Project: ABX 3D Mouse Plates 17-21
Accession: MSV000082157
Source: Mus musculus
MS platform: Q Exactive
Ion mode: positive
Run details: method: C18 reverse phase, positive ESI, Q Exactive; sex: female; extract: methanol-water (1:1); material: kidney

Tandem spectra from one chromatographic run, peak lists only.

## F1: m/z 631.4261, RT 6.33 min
81.070 6
317.178 51
335.189 100
336.192 8
353.200 17

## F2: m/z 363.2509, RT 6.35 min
55.935 3
56.033 3
67.055 4
72.001 3
83.078 3
95.086 5
122.020 4
161.892 4
184.073 8
249.161 4
286.335 4
363.251 100

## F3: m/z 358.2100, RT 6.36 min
317.179 47
335.189 100
336.194 5
353.200 11

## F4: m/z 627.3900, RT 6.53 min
333.172 47
351.184 100
352.188 8
369.195 22

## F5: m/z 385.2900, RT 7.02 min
60.978 2
149.189 2
177.987 2
275.802 2
324.328 15
383.788 2
385.293 100

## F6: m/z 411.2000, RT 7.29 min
131.000 39
143.000 37
153.021 42
157.016 56
167.036 36
171.032 36
174.990 43
181.052 69
185.011 34
189.005 54
195.068 42
215.021 48
229.000 43
229.038 42
243.016 59
257.032 40
336.169 38
411.204 100

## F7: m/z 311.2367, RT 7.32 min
55.055 11
57.070 8
67.055 12
69.070 31
71.086 6
79.055 6
81.070 21
83.086 9
93.070 10
95.086 25
97.102 7
109.101 6
121.102 9
135.117 9
185.132 7
227.178 6
293.227 26
311.233 100

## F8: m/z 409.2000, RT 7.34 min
237.057 5
331.136 7
333.151 24
334.169 4
335.167 100
336.170 12

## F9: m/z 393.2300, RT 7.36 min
123.079 5
138.020 6
319.194 100
337.205 75
352.318 5

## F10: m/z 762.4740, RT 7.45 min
84.117 4
86.097 8
137.849 4
184.073 100
185.078 16
186.078 5
285.280 4
335.166 35

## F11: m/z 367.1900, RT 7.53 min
116.972 38
116.985 27
131.000 25
145.016 19
158.995 28
170.995 15
173.011 60
174.990 60
177.005 34
181.052 18
185.011 14
187.027 18
189.006 63
191.022 17
203.022 14
285.135 23
303.147 100
321.158 58

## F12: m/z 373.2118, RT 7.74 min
70.884 6
78.897 6
262.738 7
326.985 7
331.226 11
348.271 7
361.659 7
373.213 100

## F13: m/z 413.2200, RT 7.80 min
131.000 34
157.016 37
166.985 33
174.990 23
181.052 40
189.006 40
195.068 26
203.022 28
205.001 29
209.083 22
231.016 50
241.036 22
245.032 100
259.047 95
273.062 35
338.186 35
356.197 25
413.221 87

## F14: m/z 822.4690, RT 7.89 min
62.982 8
86.097 5
88.998 32
162.906 6
184.073 39
327.227 100
328.228 5
430.177 8
667.163 4
822.470 6

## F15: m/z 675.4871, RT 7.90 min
56.965 6
68.030 4
74.973 4
168.949 5
310.270 4
319.194 99
320.198 7
321.210 42
337.205 100
338.208 10
339.221 96
346.071 5
395.249 10
441.342 5
476.054 6
618.188 5

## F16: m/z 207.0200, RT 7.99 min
115.964 100
133.975 25
165.991 7
184.001 12

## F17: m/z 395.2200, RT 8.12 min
116.972 34
116.985 10
131.001 9
156.981 9
158.995 17
167.038 12
173.012 41
174.990 63
177.006 32
181.053 9
185.011 9
189.006 62
191.023 14
199.027 11
203.022 15
313.167 38
331.178 100
349.191 32

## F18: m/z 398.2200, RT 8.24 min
115.964 26
118.967 55
118.980 31
147.012 32
160.991 26
172.991 23
175.006 78
176.986 78
179.001 37
184.074 32
191.001 75
205.018 24
315.162 64
316.167 23
333.172 100
334.175 52
351.185 52
352.189 22

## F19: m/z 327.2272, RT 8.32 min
59.903 4
235.898 5
262.895 7
263.891 21
327.226 100

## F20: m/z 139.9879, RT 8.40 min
57.935 15
74.097 7
98.961 8
116.972 100

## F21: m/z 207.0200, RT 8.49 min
115.964 100
116.972 4
133.975 26
165.991 6
184.001 10

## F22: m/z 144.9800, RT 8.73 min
62.929 20
103.956 11
121.966 100

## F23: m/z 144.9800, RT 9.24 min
62.929 19
103.956 11
121.966 100

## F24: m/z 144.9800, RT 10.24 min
62.930 17
103.956 13
121.966 100

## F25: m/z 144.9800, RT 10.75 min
62.929 19
103.956 10
121.966 100
144.982 4

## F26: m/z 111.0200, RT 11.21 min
70.065 100
72.009 23

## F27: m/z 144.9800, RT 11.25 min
62.929 18
103.956 11
121.966 100

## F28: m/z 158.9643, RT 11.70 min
90.977 100
95.089 6
117.960 12
